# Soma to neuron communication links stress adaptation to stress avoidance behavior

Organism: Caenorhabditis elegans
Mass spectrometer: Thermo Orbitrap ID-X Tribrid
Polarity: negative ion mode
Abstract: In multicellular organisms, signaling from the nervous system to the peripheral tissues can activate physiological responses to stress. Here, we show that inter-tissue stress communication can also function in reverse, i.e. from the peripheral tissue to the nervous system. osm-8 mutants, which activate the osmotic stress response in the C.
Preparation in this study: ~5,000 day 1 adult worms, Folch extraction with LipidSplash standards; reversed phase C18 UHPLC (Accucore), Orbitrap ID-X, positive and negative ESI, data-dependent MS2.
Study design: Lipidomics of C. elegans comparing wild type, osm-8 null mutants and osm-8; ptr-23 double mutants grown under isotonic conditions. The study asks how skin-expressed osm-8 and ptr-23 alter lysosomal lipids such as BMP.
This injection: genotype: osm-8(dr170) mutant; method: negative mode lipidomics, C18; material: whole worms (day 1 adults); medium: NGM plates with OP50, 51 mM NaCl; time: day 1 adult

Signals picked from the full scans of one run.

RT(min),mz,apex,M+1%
8.88,575.2704,3.9e4,-
8.88,297.0974,3.8e4,-
8.88,587.2700,3.7e4,-
8.88,537.2549,3.7e4,-
8.88,633.3123,3.4e4,-
8.91,455.3737,3.8e4,-
8.91,1015.5684,3.6e4,-
8.91,635.3278,3.5e4,-
8.93,760.5489,9.1e4,61
8.93,631.3328,3.5e4,-
8.96,876.5745,1.4e5,61
8.96,722.4756,8.8e4,41
8.96,750.5276,5.4e4,-
8.98,790.5498,5.6e4,-
8.98,870.5463,4.6e4,-
8.98,523.2757,3.8e4,-
9.01,795.5171,1.2e5,54
9.01,539.2705,3.4e4,-
9.03,804.5171,4.9e4,-
9.03,784.5143,4.6e4,-
9.03,436.1819,4.3e4,-
9.03,452.1770,3.9e4,-
9.06,746.4977,9.5e4,38
9.08,786.5066,1.7e5,61
9.08,660.4604,1.2e5,-
9.08,889.5200,6.2e4,-
9.11,698.4755,8.3e4,-
9.11,503.2127,4.0e4,-
9.11,909.5656,3.8e4,-
9.11,510.2186,3.2e4,-
9.13,748.4909,1.2e5,42
9.13,408.3480,7.0e4,-
9.16,910.5644,8.3e4,-
9.16,450.1975,3.7e4,-
9.18,742.5019,9.4e4,-
9.18,896.5618,6.6e4,-
9.18,494.2234,4.6e4,-
9.18,454.1924,4.2e4,-
9.18,545.3326,3.8e4,-
9.21,457.3166,3.7e4,-
9.24,710.4759,9.8e4,-
9.24,783.5170,9.6e4,-
9.24,1047.5390,7.4e4,-
9.24,470.1875,3.3e4,-
9.26,768.5174,1.2e5,-
9.26,253.1807,4.2e4,-
9.29,771.5170,2.0e5,57
9.29,796.5122,7.2e4,-
9.31,645.4969,9.7e4,-
9.31,736.4914,6.0e4,-
9.31,733.5016,5.5e4,-
9.31,637.2531,4.5e4,-
9.31,357.2642,4.1e4,-
9.34,742.5369,4.6e4,-
9.34,425.3631,3.4e4,-
9.36,629.5357,2.1e5,45
9.36,870.5462,7.2e4,-
9.36,822.5274,5.3e4,-
9.36,513.3064,3.9e4,-
9.36,367.1758,3.7e4,-
9.39,762.5069,6.0e4,-
9.39,972.5930,5.6e4,-
9.41,555.3835,1.6e5,-
9.41,397.2955,5.0e4,-
9.41,415.3061,4.6e4,-
9.41,273.9783,4.6e4,-
9.41,446.2473,3.9e4,-
9.41,593.3174,3.3e4,-
9.41,545.3325,3.2e4,-
9.44,742.5021,1.7e5,41
9.44,920.5616,1.1e5,53
9.44,908.5617,1.1e5,44
9.44,396.3479,9.3e4,-
9.44,834.5281,8.7e4,-
9.44,693.4729,4.5e4,-
9.44,345.1186,4.1e4,-
9.44,339.2172,4.0e4,-
9.44,533.3327,3.8e4,-
9.46,330.1638,5.0e4,-
9.46,290.1325,4.7e4,-
9.46,257.2120,4.7e4,-
9.46,402.2209,4.5e4,-
9.46,406.1795,3.7e4,-
9.46,433.2804,3.6e4,-
9.46,409.2955,3.5e4,-
9.46,549.3277,3.4e4,-
9.49,363.2020,1.4e5,-
9.49,479.2494,6.0e4,-
9.49,411.2746,4.7e4,-
9.49,415.1604,4.7e4,-
9.49,395.3162,4.4e4,-
9.49,841.5332,4.4e4,-
9.49,603.3018,4.3e4,-
9.49,281.1757,4.3e4,-
9.49,427.3423,4.2e4,-
9.49,603.3381,4.2e4,-
9.49,409.3318,4.1e4,-
9.49,607.3331,3.9e4,-
9.49,485.3115,3.8e4,-
9.49,565.2862,3.7e4,-
9.49,503.2129,3.6e4,-
9.49,302.1325,3.3e4,-
9.51,325.1290,6.2e4,-
9.51,420.2314,5.9e4,-
9.51,810.5275,5.6e4,-
9.51,559.3483,5.4e4,-
9.51,325.2746,4.9e4,-
9.51,397.2590,4.9e4,-
9.51,455.3010,4.7e4,-
9.51,469.3531,4.6e4,-
9.51,425.2904,4.4e4,-
9.51,381.3006,4.3e4,-
9.51,416.2003,4.2e4,-
9.51,477.3065,4.1e4,-
9.51,371.1341,4.1e4,-
9.51,469.2439,3.9e4,-
9.51,499.3634,3.8e4,-
9.51,351.1443,3.7e4,-
9.51,557.3326,3.6e4,-
9.51,425.2174,3.6e4,-
9.51,399.3110,3.6e4,-
9.51,309.2797,3.4e4,-
9.54,850.5590,1.1e5,44
9.54,867.5495,1.0e5,49
9.54,485.2751,7.8e4,-
9.54,501.3066,7.1e4,-
9.54,437.2388,5.4e4,-
9.54,840.5309,4.7e4,-
9.54,543.3170,4.5e4,-
9.54,331.2124,4.4e4,-
9.54,474.2855,4.0e4,-
9.54,289.9982,3.5e4,-
9.57,686.4757,1.1e5,-
9.57,1028.5801,8.2e4,-
9.57,381.3733,6.9e4,-
9.57,455.2645,6.1e4,-
9.57,405.2489,5.4e4,-
9.57,513.2699,5.0e4,-
9.57,896.5618,5.0e4,-
9.57,499.3272,4.8e4,-
9.57,551.3070,4.6e4,-
9.57,471.2959,4.1e4,-
9.57,411.2382,4.1e4,-
9.57,471.3324,3.8e4,-
9.57,489.3063,3.3e4,-
9.59,871.5323,7.5e4,-
9.59,366.3374,5.7e4,-
9.59,780.5177,4.8e4,-
9.59,483.3687,3.8e4,-
9.59,437.2024,3.8e4,-
9.62,309.1341,4.0e4,-
9.62,376.2054,3.6e4,-
9.62,295.1548,3.6e4,-
9.62,489.1970,3.5e4,-
9.62,445.1709,3.2e4,-
9.64,783.5170,7.4e4,-
9.64,573.3275,3.9e4,-
9.67,798.5277,1.5e5,40
9.67,761.5805,6.5e4,-
9.67,415.3060,6.0e4,-
9.67,478.2373,4.8e4,-
9.67,481.2288,4.6e4,-
9.67,436.2264,4.5e4,-
9.67,288.2924,4.1e4,-
9.69,1482.0988,1.3e5,72
9.69,884.5623,5.4e4,55
9.69,543.2806,4.7e4,-
9.72,764.5434,1.0e5,44
9.72,904.5509,6.9e4,-
9.72,258.1062,5.2e4,-
9.72,549.2548,5.0e4,-
9.72,254.2204,4.1e4,-
9.72,267.1600,4.0e4,-
9.72,432.9531,3.8e4,-
9.72,381.1913,3.7e4,-
9.72,455.3010,3.2e4,-
9.74,795.5167,1.4e5,53
9.74,934.5775,1.4e5,47
9.74,561.2548,4.0e4,-
9.77,491.2129,5.0e4,-
9.77,827.5627,4.1e4,-
9.79,371.1340,4.6e4,-
9.82,712.4914,9.9e4,-
9.82,357.2642,3.4e4,-
9.84,747.4962,1.3e5,40
9.84,674.4758,7.4e4,-
9.84,878.5904,5.6e4,60
9.84,317.9766,3.7e4,-
9.87,772.5124,2.0e5,47
9.87,797.5326,8.0e4,-
9.90,972.5930,9.4e4,58
9.90,809.5327,8.0e4,-
9.90,299.0059,4.4e4,-
9.90,494.2233,3.8e4,-
9.90,436.1820,3.4e4,-
9.92,897.5480,1.6e5,62
9.92,700.3235,7.6e4,-
9.95,739.4787,1.8e5,37
9.95,327.1080,3.4e4,-
9.97,305.0229,4.7e4,-
10.00,686.4757,1.1e5,-
10.02,730.5020,1.8e5,36
10.02,810.5295,9.3e4,43
10.05,818.4943,2.2e5,52
10.05,724.4916,1.5e5,51
10.05,761.5802,6.8e4,-
10.05,733.5017,6.3e4,-
10.05,900.4974,6.0e4,-
10.05,559.3484,4.3e4,-
10.05,392.2004,4.1e4,-
10.05,405.2489,3.7e4,-
10.05,273.9785,3.6e4,-
10.07,767.5560,1.5e5,-
10.07,360.1741,6.9e4,-
10.07,459.1867,4.6e4,-
10.07,289.9982,4.5e4,-
10.07,439.3788,4.5e4,-
10.07,476.2579,4.2e4,-
10.10,884.5619,1.7e5,44
10.10,501.2338,6.9e4,-
10.10,258.1426,4.2e4,-
10.10,603.3383,3.7e4,-
10.10,332.1794,3.7e4,-
10.12,469.3530,5.2e4,-
10.12,631.3334,5.0e4,-
10.12,433.1710,4.9e4,-
10.12,471.2959,4.1e4,-
10.12,557.2596,3.5e4,-
10.12,549.3277,3.5e4,-
10.15,667.3317,1.9e5,-
10.15,621.3045,1.9e5,45
10.15,699.3212,1.7e5,-
10.15,731.3860,1.5e5,47
10.15,922.5774,1.3e5,50
10.15,589.3226,9.6e4,-
10.15,745.4018,9.1e4,54
10.15,413.2906,7.7e4,-
10.15,325.2745,7.4e4,-
10.15,549.2914,7.3e4,-
10.15,457.2075,7.2e4,-
10.15,707.3648,7.0e4,-
10.15,391.2332,6.9e4,-
10.15,661.3437,6.8e4,-
10.15,545.2598,6.2e4,-
10.15,589.2859,6.0e4,-
10.15,673.3435,5.1e4,-
10.15,607.2967,5.0e4,-
10.15,302.1690,5.0e4,-
10.15,675.3595,4.6e4,-
10.15,689.3746,4.1e4,-
10.15,483.3322,4.0e4,-
10.15,457.3167,3.9e4,-
10.15,499.2907,3.8e4,-
10.15,411.2747,3.4e4,-
10.17,712.4910,1.0e5,-
10.17,835.5333,6.4e4,-
10.17,462.2423,5.3e4,-
10.17,467.3737,4.5e4,-
10.17,253.1807,4.5e4,-
10.17,926.5127,4.2e4,-
10.17,469.2438,3.9e4,-
10.20,674.4756,6.2e4,-
10.20,481.2287,5.3e4,-
10.20,411.2383,4.6e4,-
10.23,297.0970,4.3e4,-
10.23,1016.5802,4.1e4,-
10.23,401.2904,3.5e4,-
10.25,934.5777,1.9e5,46
10.25,724.5140,1.5e5,48
10.25,410.3634,5.0e4,-
10.25,371.1342,4.1e4,-
10.25,323.1498,4.0e4,-
10.25,523.2755,4.0e4,-
10.28,861.5482,2.1e5,49
10.28,911.5814,4.7e4,-
10.28,534.2994,3.3e4,-
10.30,897.5479,1.2e5,60
10.30,257.0665,3.4e4,-
10.30,415.3061,3.3e4,-
10.33,662.4761,4.6e4,-
10.33,416.0216,3.7e4,-
10.35,700.4914,1.3e5,45
10.38,289.9925,4.3e4,-
10.38,309.2797,3.9e4,-
10.40,791.5906,6.3e4,-
10.40,724.4911,6.3e4,-
10.40,968.2224,4.2e4,-
10.40,314.0776,4.2e4,-
10.40,305.0228,3.9e4,-
10.43,948.5929,1.9e5,58
10.43,313.0783,1.9e5,-
10.43,809.5331,8.7e4,64
10.43,297.0469,5.8e4,-
10.43,739.5107,4.6e4,-
10.43,1030.5964,4.4e4,-
10.45,869.5633,6.4e4,-
10.45,764.5440,4.0e4,-
10.45,299.0059,3.9e4,-
10.45,317.9765,3.4e4,-
10.48,760.5123,1.9e5,59
10.48,849.6197,1.3e5,-
10.51,787.6293,1.4e5,45
10.53,598.3051,1.6e5,45
10.53,794.5334,5.4e4,-
10.53,491.2127,3.6e4,-
10.56,700.3234,1.9e5,29
10.56,872.5616,7.7e4,-
10.56,270.2518,4.0e4,-
10.56,415.1603,3.9e4,-
10.56,309.1342,3.5e4,-
10.58,776.5228,1.2e5,65
10.58,517.3015,9.5e4,-
10.58,441.2853,6.0e4,-
10.58,831.5490,5.7e4,-
10.61,459.2595,1.4e5,-
10.61,413.2540,6.7e4,-
10.61,814.5594,4.9e4,-
10.61,439.3789,4.2e4,-
10.61,273.9784,3.7e4,-
10.61,281.1756,3.6e4,-
10.63,404.2003,6.0e4,-
10.63,448.2265,6.0e4,-
10.63,409.3319,5.3e4,-
10.63,281.1030,5.1e4,-
10.63,543.2806,4.1e4,-
10.63,393.1762,4.1e4,-
10.63,551.3069,4.0e4,-
10.63,254.2204,3.5e4,-
10.66,795.6462,2.2e5,-
10.66,410.3635,2.0e5,27
10.66,799.6277,6.8e4,-
10.66,297.1706,6.8e4,-
10.66,782.6368,6.4e4,-
10.66,447.1868,6.2e4,-
10.66,535.3121,6.2e4,-
10.66,397.2955,4.8e4,-
10.66,499.2907,4.7e4,-
10.66,471.2958,4.5e4,-
10.66,344.1791,4.4e4,-
10.66,499.3272,4.3e4,-
10.66,295.1548,3.8e4,-
10.66,432.9530,3.7e4,-
10.66,587.3067,3.6e4,-
10.66,543.3170,3.6e4,-
10.66,485.3115,3.4e4,-
10.66,571.2753,3.3e4,-
10.68,782.5333,8.5e4,-
10.68,435.2594,7.4e4,-
10.68,798.5276,6.4e4,-
10.68,369.2279,6.3e4,-
10.68,573.3276,6.1e4,-
10.68,559.3119,5.9e4,-
10.68,476.2578,5.5e4,-
10.68,257.2395,4.8e4,-
10.68,960.6577,4.3e4,-
10.68,537.2547,3.2e4,-
10.71,270.2154,4.4e4,-
10.71,477.3065,3.5e4,-
10.76,785.5327,9.9e4,-
10.76,797.6051,6.0e4,-
10.76,782.4949,3.7e4,-
10.78,747.5174,1.6e5,48
10.81,517.2285,4.9e4,-
10.81,317.9765,3.9e4,-
10.84,898.5777,1.4e5,-
10.84,664.3965,4.4e4,-
10.84,409.2955,3.7e4,-
10.84,289.9981,3.6e4,-
10.86,345.1187,4.7e4,-
10.86,775.5388,4.4e4,-
10.86,284.1219,4.2e4,-
10.86,372.2105,4.0e4,-
10.89,399.2384,1.1e5,-
10.89,257.1756,7.0e4,-
10.89,563.2705,5.1e4,-
10.89,503.2128,4.9e4,-
10.89,371.1342,4.5e4,-
10.89,856.5967,4.4e4,-
10.89,253.1807,4.0e4,-
10.89,497.3844,3.6e4,-
10.91,861.5484,1.0e5,65
10.91,563.3069,5.6e4,-
10.91,435.1867,5.0e4,-
10.91,389.2540,4.9e4,-
10.91,478.2373,4.8e4,-
10.91,267.1600,4.4e4,-
10.91,561.2549,4.2e4,-
10.91,427.3424,4.1e4,-
10.91,327.1082,3.8e4,-
10.91,557.3328,3.6e4,-
10.94,726.5071,1.3e5,55
10.94,391.1605,8.4e4,-
10.94,451.2180,7.7e4,-
10.94,341.1236,6.7e4,-
10.94,481.2288,6.2e4,-
10.94,385.2955,6.0e4,-
10.94,491.2129,5.7e4,-
10.94,577.3227,5.5e4,-
10.94,469.2288,5.0e4,-
10.94,359.2435,5.0e4,-
